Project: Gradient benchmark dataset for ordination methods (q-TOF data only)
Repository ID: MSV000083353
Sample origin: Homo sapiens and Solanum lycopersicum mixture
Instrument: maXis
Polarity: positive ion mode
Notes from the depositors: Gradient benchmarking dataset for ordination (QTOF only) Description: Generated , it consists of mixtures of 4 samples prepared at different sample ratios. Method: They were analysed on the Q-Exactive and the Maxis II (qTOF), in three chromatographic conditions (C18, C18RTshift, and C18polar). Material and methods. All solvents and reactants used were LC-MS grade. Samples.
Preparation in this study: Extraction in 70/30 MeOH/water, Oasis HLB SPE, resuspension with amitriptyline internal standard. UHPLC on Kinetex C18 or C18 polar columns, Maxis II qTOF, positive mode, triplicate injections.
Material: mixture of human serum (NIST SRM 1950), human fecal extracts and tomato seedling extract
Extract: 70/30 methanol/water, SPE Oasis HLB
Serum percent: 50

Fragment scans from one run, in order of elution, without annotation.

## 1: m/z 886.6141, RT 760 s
-----
163.1501 5
236.0895 5
323.2730 6
341.2814 13
357.2758 21
494.3271 100
495.3310 29
496.3321 6
884.6067 62
886.6091 11
-----

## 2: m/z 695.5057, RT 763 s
-----
117.0767 61
197.0761 55
309.1615 60
401.2616 91
522.4976 70
693.4400 67
693.5139 100
-----

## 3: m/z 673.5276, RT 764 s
-----
145.1006 9
227.1424 9
245.1534 21
309.2563 47
310.2560 13
319.2443 9
337.2513 40
355.2631 100
356.2655 26
357.2695 8
-----

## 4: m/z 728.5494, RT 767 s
-----
184.0724 41
264.2670 18
272.2550 21
276.2672 100
277.2709 14
338.3069 9
368.3129 13
530.4970 11
685.4352 47
686.4327 16
-----

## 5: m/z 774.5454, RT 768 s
-----
184.0730 53
302.2570 8
303.2741 9
313.2732 100
314.2708 15
364.3191 49
365.3190 26
436.2851 8
454.2872 8
496.3053 14
-----

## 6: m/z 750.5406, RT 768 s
-----
119.0886 6
165.0557 5
184.0722 17
193.0820 6
223.0886 5
300.2547 9
301.2555 7
361.2703 11
577.4945 6
750.5499 100
-----

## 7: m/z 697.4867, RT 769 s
-----
109.1029 10
184.0742 24
262.2527 100
263.2588 11
280.2635 12
401.2629 46
402.2746 11
518.4911 17
575.4897 9
695.5181 25
-----

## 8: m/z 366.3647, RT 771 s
-----
219.0954 7
284.2927 100
285.2987 15
366.3693 11
-----

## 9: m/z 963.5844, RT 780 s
-----
337.2727 55
683.3586 100
961.6048 58
-----

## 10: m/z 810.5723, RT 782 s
-----
124.9974 3
184.0725 100
185.0751 4
225.1655 3
236.0905 5
321.2556 3
322.2638 3
339.2668 7
492.3096 22
493.3141 11
-----

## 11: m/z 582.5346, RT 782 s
-----
109.0948 5
231.2045 4
252.2691 19
264.2672 100
265.2687 16
282.2781 9
283.2704 4
529.5151 5
557.9592 6
558.0088 8
-----

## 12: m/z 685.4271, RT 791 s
-----
109.1017 20
133.1008 19
161.1330 14
169.0263 25
181.0761 17
239.2354 15
245.2234 12
573.4886 15
575.5027 100
576.5116 18
-----

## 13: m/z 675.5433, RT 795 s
-----
135.1141 10
149.1310 10
163.1463 8
215.1775 9
247.1669 9
261.1826 13
265.2513 18
339.2681 14
357.2765 100
358.2803 33
-----

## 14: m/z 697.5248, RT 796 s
-----
123.0403 34
158.0805 39
201.1634 36
209.0828 31
215.1775 39
321.2457 32
323.2511 100
397.2787 36
401.2581 47
414.2991 48
-----

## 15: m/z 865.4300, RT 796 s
-----
143.0780 3
278.2030 3
323.2551 3
697.5370 100
698.5359 51
699.5433 16
863.6042 3
-----

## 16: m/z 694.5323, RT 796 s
-----
133.0981 17
158.0804 19
201.1632 19
215.1780 18
323.2546 47
339.2625 33
357.2780 100
358.2810 27
397.2740 25
414.2940 47
-----

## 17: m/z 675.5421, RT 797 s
-----
215.1792 9
247.1680 9
261.1835 8
265.2513 7
275.2001 6
311.2730 8
321.2572 8
339.2670 14
357.2781 100
358.2813 27
-----

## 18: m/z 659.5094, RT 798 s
-----
265.2524 13
357.2788 45
358.2886 20
359.2542 100
360.2665 29
439.1919 8
495.2624 24
551.3324 12
599.4939 12
659.5145 63
-----

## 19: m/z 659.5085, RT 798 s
-----
157.1022 7
221.1548 8
323.2499 14
357.2747 27
359.2547 100
360.2569 25
439.2040 10
495.2659 31
551.3253 17
657.4995 8
-----

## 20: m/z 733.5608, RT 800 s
-----
149.1334 12
184.0725 31
195.1352 15
203.1794 11
221.1527 15
339.2605 11
357.2781 100
358.2842 39
359.2899 41
360.2946 18
-----

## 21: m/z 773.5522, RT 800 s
-----
184.0707 100
203.1779 14
358.2735 10
359.2972 10
415.2838 36
416.2929 13
771.5206 11
-----

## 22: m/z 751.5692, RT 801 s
-----
121.1027 11
149.1298 14
184.0755 10
209.1508 9
235.1695 7
339.2649 7
347.1865 17
357.2773 100
358.2865 16
359.2914 32
-----

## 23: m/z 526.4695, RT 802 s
-----
82.0645 4
181.0841 4
224.2391 19
225.2438 5
236.2369 100
237.2421 20
238.2366 5
254.2493 14
265.1065 3
479.4634 3
-----

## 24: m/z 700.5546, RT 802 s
-----
184.0722 8
252.2708 6
264.2682 100
265.2719 21
282.2792 18
401.2724 3
520.5096 7
575.4966 4
682.5611 5
697.5366 5
-----

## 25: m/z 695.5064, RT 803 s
-----
121.1004 17
190.9037 14
197.0796 30
253.1102 15
321.2379 100
339.2663 25
415.2422 20
419.2854 20
420.2809 15
525.1578 17
-----

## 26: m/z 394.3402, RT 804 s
-----
79.0485 4
123.0749 4
134.0927 11
223.0949 6
269.1855 5
322.2515 9
323.2610 8
392.2245 8
394.3442 100
-----

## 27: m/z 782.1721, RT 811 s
-----
184.0719 100
185.0758 4
299.0597 2
356.0697 3
357.0659 4
358.0650 2
361.0283 2
-----

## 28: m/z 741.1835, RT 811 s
-----
149.0433 15
167.0554 31
225.0425 28
239.0945 27
281.0493 17
299.0604 100
300.0617 32
301.0579 16
355.0677 16
359.0273 46
-----

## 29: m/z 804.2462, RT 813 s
-----
133.0960 7
146.9817 37
184.0718 100
467.1090 10
542.1123 7
600.5048 8
621.4800 35
622.4920 14
745.4888 11
746.4749 10
-----

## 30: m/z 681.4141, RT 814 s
-----
425.1524 26
481.2147 44
513.2394 100
514.2422 32
535.2971 22
537.2761 52
569.3004 95
570.3102 19
593.3409 22
625.3621 41
-----

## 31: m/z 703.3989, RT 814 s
-----
184.0723 27
497.2794 20
498.2794 8
575.4940 12
645.3770 18
647.3552 9
671.3821 100
672.3878 42
673.3891 10
689.3878 10
-----

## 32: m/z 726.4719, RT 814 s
-----
513.2454 28
552.3289 16
569.3041 35
570.3004 19
625.3619 49
626.3665 19
681.4306 33
682.4180 16
685.4390 100
686.4445 34
-----

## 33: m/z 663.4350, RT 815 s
-----
383.1398 12
439.2001 25
440.2054 8
495.2007 6
495.2653 100
496.2661 23
551.3250 42
552.3257 17
607.3894 20
608.3929 9
-----

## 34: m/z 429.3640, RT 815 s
-----
109.0993 11
149.0933 14
163.1089 36
165.0900 100
175.1099 13
177.0916 42
187.1125 10
191.1053 25
205.1199 20
219.1355 12
-----

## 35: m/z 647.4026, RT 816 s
-----
184.8879 30
197.0842 34
253.0970 34
377.2531 32
423.1710 53
479.2321 100
535.2893 84
536.3053 51
591.3552 64
592.3641 75
-----

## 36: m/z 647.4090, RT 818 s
-----
347.1438 9
367.1064 17
423.1733 50
424.1761 16
479.2342 100
480.2361 23
535.2947 85
536.3015 33
591.3586 46
592.3641 23
-----

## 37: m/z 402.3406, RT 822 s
-----
108.0544 9
136.0498 32
137.0576 100
138.0629 51
150.0662 18
163.0722 7
177.0897 73
178.0923 10
191.1003 9
402.3455 27
-----

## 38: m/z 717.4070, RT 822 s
-----
228.1452 15
402.2945 12
497.2784 23
605.3760 14
669.4028 100
670.4110 81
671.4156 17
687.4147 14
702.4014 97
703.4075 41
-----

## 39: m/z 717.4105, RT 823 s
-----
402.2890 15
416.3030 16
497.2806 28
669.4023 100
670.4061 55
671.4127 14
687.4150 12
702.4039 94
703.4014 53
704.4080 10
-----

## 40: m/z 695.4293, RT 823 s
-----
423.1712 11
453.1808 11
479.2346 48
480.2393 12
535.2977 100
536.2988 29
591.3588 67
592.3640 34
647.4209 56
648.4302 22
-----

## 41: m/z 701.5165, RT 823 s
-----
184.0714 14
341.2524 7
401.2654 100
402.2687 21
417.2547 7
575.5017 15
641.5033 15
642.5159 7
671.3920 11
699.5178 11
-----

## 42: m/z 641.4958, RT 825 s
-----
106.0463 18
145.0586 33
163.0714 13
237.2195 100
238.2223 9
266.2477 54
294.2413 35
312.2526 15
381.2781 15
399.2838 9
-----

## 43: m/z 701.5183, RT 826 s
-----
125.0209 3
184.0737 2
323.2536 4
401.2652 100
402.2688 24
403.2706 5
599.5027 4
699.5123 2
-----

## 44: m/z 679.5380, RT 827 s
-----
95.0477 17
113.0572 32
121.0995 10
135.1154 13
205.1573 12
219.2088 19
301.2520 100
302.2556 24
319.2638 26
320.2656 11
-----

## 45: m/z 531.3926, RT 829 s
-----
149.0935 19
164.0822 29
165.0896 100
166.0945 15
205.1194 8
265.1071 25
266.1095 13
430.3822 29
431.3919 15
531.3949 9
-----

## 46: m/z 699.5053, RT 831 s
-----
125.0202 6
319.2675 3
321.2392 50
322.2395 9
401.2660 100
402.2699 29
403.2750 3
575.4973 6
597.4780 6
598.4828 3
-----

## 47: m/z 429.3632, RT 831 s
-----
149.0970 11
163.1099 17
165.0904 100
166.0922 23
167.0654 10
175.1076 12
177.0910 23
191.1040 22
205.1232 29
233.1521 15
-----

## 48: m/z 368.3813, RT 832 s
-----
93.0676 26
130.1311 26
130.1569 44
137.1370 27
163.0732 27
163.1470 32
177.0590 29
256.2671 72
284.3023 60
312.3214 100
-----

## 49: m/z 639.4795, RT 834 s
-----
145.0575 83
237.2252 95
243.2005 49
251.1183 37
269.1432 44
309.1263 37
312.2424 38
321.2390 100
365.2665 81
637.4910 65
-----

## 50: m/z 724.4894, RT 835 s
-----
495.2677 71
511.2622 47
549.3146 73
551.3242 64
567.3234 55
605.3745 100
661.4365 88
662.4427 54
679.4461 65
685.4361 76
-----

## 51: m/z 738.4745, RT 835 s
-----
495.2602 27
511.2620 67
512.2650 34
551.3267 16
567.3229 100
568.3220 30
623.3832 93
624.3907 41
679.4491 48
680.4539 30
-----

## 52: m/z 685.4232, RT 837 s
-----
112.9962 6
121.1021 6
169.0266 5
245.2266 7
313.2788 8
338.2673 5
573.4788 5
575.5015 32
576.5071 8
685.4329 100
-----

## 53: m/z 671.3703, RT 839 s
-----
279.1303 48
299.0611 52
307.1610 44
334.2743 63
357.2796 53
669.5154 100
-----

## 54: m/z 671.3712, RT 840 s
-----
95.0845 18
123.0443 31
187.1484 25
285.0107 19
357.0651 20
522.3978 25
609.4832 19
610.4894 24
669.2392 17
669.4925 100
-----

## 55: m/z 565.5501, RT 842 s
-----
197.0787 5
281.2977 18
282.2784 95
283.2771 21
299.3028 14
309.3223 15
310.2694 6
310.3081 100
311.3118 29
327.3328 13
-----

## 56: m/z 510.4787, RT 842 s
-----
196.2071 11
208.2051 100
209.2137 8
226.2168 14
228.2280 4
236.2383 32
237.2364 4
256.2623 4
264.2673 16
265.2677 5
-----

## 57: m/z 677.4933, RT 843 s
-----
209.0747 36
301.2473 39
401.2651 71
435.2819 77
493.2498 60
511.2561 74
549.3121 100
550.3076 34
590.4710 92
605.3735 64
-----

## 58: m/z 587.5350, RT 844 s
-----
109.1026 12
121.0635 16
253.0996 15
393.9678 20
455.9943 14
539.0041 13
557.9459 14
558.0208 100
-----

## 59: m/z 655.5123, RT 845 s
-----
106.0493 22
145.0591 100
163.0696 26
233.2263 29
251.2373 60
280.2637 79
308.2589 78
326.2693 26
395.2927 26
413.2994 27
-----

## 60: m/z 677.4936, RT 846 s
-----
128.0326 27
435.2816 100
436.2847 15
495.2749 16
549.3159 27
572.4741 16
590.4738 68
591.4801 37
605.3759 21
659.4981 25
-----

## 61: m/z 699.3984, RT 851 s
-----
201.1722 45
311.1082 68
321.2725 63
536.3111 53
575.5172 56
592.3536 51
643.5199 100
696.4783 43
696.5662 53
697.5283 81
-----

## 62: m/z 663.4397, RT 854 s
-----
327.0763 6
383.1447 11
439.2019 47
440.2050 9
495.2661 100
496.2682 27
551.3285 40
552.3290 13
607.3876 15
608.3941 8
-----

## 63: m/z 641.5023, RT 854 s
-----
97.0660 6
163.0717 9
221.1092 6
281.1263 9
321.2375 23
323.2567 15
365.2635 16
641.5115 100
-----

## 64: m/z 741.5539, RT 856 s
-----
121.0599 5
183.0593 6
363.1661 8
567.3248 12
639.5449 8
640.5370 8
647.4094 7
648.4153 6
739.5519 11
741.5613 100
-----

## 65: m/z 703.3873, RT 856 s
-----
95.0449 11
109.1001 15
301.2488 12
483.2255 19
575.5095 19
645.3685 17
671.3821 100
672.3915 52
673.3906 14
701.4305 49
-----

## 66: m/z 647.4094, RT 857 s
-----
367.1112 5
423.1702 15
479.2325 49
480.2411 13
535.2964 100
536.2977 28
537.2952 7
591.3597 64
592.3641 35
593.3648 5
-----

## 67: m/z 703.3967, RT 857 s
-----
293.0937 6
483.2206 11
645.3705 11
646.3734 10
671.3837 100
672.3843 54
673.3864 13
685.3991 17
701.4257 17
703.4046 25
-----

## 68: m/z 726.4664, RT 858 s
-----
535.2974 24
551.3289 12
552.3292 9
591.3611 38
592.3636 16
647.4230 100
648.4231 49
683.4166 11
685.4320 45
686.4457 33
-----

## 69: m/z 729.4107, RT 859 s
-----
535.2939 21
591.3584 31
592.3616 23
647.4233 100
648.4257 84
649.4247 24
683.4197 29
685.4418 61
686.4420 48
687.4327 19
-----

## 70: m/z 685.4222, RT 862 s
-----
95.0841 30
121.1023 20
123.1143 22
175.1470 22
211.0935 18
303.2650 20
575.5034 100
576.5005 29
669.4968 43
683.5173 44
-----

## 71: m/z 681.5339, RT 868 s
-----
113.0566 8
383.1457 7
401.2630 8
439.1942 7
493.2467 7
495.2715 14
551.3340 11
607.3964 10
679.5424 10
681.5387 100
-----

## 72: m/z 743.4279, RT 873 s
-----
186.1240 20
188.0887 22
331.1949 24
424.8062 22
573.4843 25
591.3611 33
702.4008 100
741.3942 26
741.4527 58
741.5836 22
-----

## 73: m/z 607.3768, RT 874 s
-----
327.0813 5
383.1385 28
439.2025 49
440.2021 12
495.1899 4
495.2667 100
496.2688 33
551.3283 21
605.5145 4
607.3779 5
-----

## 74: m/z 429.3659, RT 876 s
-----
149.0978 12
163.1098 16
165.0664 16
165.0914 100
166.0924 11
177.0871 23
191.1083 21
203.1057 12
205.1194 40
427.3012 12
-----

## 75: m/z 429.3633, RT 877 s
-----
149.0938 10
163.1122 12
164.0826 15
165.0897 100
166.0932 7
177.0903 23
191.1057 19
205.1225 18
206.1257 7
219.1364 11
-----

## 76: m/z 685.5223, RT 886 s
-----
93.0698 18
321.2370 29
323.2544 78
385.2728 27
401.2671 38
402.2733 22
575.5067 21
625.5151 27
682.5108 24
683.5132 100
-----

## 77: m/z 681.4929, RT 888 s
-----
113.0599 3
125.0210 4
401.2651 100
402.2681 18
403.2682 3
-----

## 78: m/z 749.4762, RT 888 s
-----
181.0824 7
401.2662 73
402.2693 20
681.5042 100
682.4316 6
682.5056 51
683.5140 13
709.3773 9
710.3812 6
711.4030 6
-----

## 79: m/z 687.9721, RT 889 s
-----
301.2541 29
333.1743 16
334.1759 11
373.1863 12
435.2062 14
575.5051 13
684.5593 12
685.4355 100
685.5579 11
686.4408 70
-----

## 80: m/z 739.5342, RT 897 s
-----
103.0733 58
108.0854 69
123.0388 89
179.1058 78
193.0970 57
387.1335 56
462.2952 59
567.3212 62
591.3600 70
737.5393 100
-----

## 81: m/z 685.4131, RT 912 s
-----
153.0457 54
209.0760 57
223.1367 55
253.1028 53
401.2649 61
575.4966 57
683.4760 55
683.5585 100
-----

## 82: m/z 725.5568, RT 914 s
-----
363.2857 15
455.2084 4
549.3147 4
647.4313 4
665.5399 4
685.4329 100
686.4392 28
687.4396 6
723.5519 5
725.5651 95
-----

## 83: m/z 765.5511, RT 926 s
-----
101.0706 12
205.0541 5
249.1086 5
403.2873 23
404.2907 7
705.5363 9
765.5619 100
-----

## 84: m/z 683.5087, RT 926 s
-----
137.0576 14
179.0698 15
223.0925 14
281.1389 16
401.2304 22
401.2654 100
402.2618 15
403.2889 23
495.2810 13
-----

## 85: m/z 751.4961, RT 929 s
-----
401.2670 75
402.2681 15
403.2876 14
683.4208 4
683.5228 100
684.5276 59
685.5203 12
711.3743 4
-----

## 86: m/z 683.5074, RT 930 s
-----
125.0162 3
401.2646 100
402.2695 24
403.2820 18
495.2673 3
581.4918 2
-----

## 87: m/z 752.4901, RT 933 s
-----
125.0150 5
327.2261 3
401.2639 74
402.2637 24
683.3690 3
683.5225 100
684.4364 3
684.5244 53
685.5339 16
686.5217 3
-----

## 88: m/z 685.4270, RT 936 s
-----
128.0797 2
251.1192 3
401.2013 3
401.2659 26
402.2700 15
403.2685 2
421.2244 2
683.5193 15
683.5809 3
685.4308 100
-----

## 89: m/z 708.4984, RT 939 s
-----
439.2025 21
495.2651 92
496.2662 37
497.2710 9
551.3278 100
552.3311 49
607.3896 91
608.3926 41
663.4510 50
664.4524 27
-----

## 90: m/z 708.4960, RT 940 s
-----
439.1984 20
495.2655 95
496.2681 29
551.3265 100
552.3310 40
553.3344 7
607.3879 94
608.3895 35
663.4504 54
664.4525 18
-----

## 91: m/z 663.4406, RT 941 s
-----
383.1345 16
439.2018 32
440.2038 12
495.2628 100
496.2649 37
497.2779 6
551.3260 66
552.3269 15
607.3875 26
608.3856 9
-----

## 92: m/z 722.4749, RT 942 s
-----
439.2054 10
495.2662 24
496.2601 10
551.3287 27
552.3320 9
607.3929 18
608.3841 5
663.4537 7
664.4622 4
685.4340 100
-----

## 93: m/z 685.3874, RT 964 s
-----
253.1061 100
297.1361 64
311.1303 64
-----

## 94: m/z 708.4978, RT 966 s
-----
439.2034 23
495.2661 100
496.2680 26
551.3273 94
552.3316 33
553.3290 10
607.3911 74
608.3950 35
663.4539 45
664.4600 19
-----

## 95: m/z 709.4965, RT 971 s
-----
439.2058 20
495.2651 99
496.2654 33
551.3259 100
552.3310 45
607.3897 60
608.3939 35
663.4564 50
664.4561 22
665.4606 11
-----

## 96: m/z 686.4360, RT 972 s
-----
209.1245 2
683.5609 2
686.4360 100
-----

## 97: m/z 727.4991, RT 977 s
-----
377.2637 20
378.2720 3
659.5202 39
660.5280 19
661.5134 3
685.3239 4
685.4359 100
686.4367 52
687.4474 16
688.4517 3
-----

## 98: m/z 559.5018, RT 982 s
-----
123.0404 97
237.1001 100
279.0999 89
310.1260 91
325.0920 90
333.2156 94
-----

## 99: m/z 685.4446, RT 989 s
-----
193.1194 1
251.1096 1
253.1107 1
253.1414 1
401.2687 2
403.2545 1
685.4361 100
-----

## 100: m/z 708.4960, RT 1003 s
-----
134.9808 10
439.2098 20
495.2667 85
496.2720 34
551.3279 100
552.3316 46
607.3919 76
608.3924 35
663.4500 35
664.4578 17
-----

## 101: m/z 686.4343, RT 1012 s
-----
115.9586 4
265.1014 5
315.1883 5
451.2435 4
686.4417 100
-----

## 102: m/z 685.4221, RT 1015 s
-----
195.0997 88
197.0781 100
343.2232 79
-----
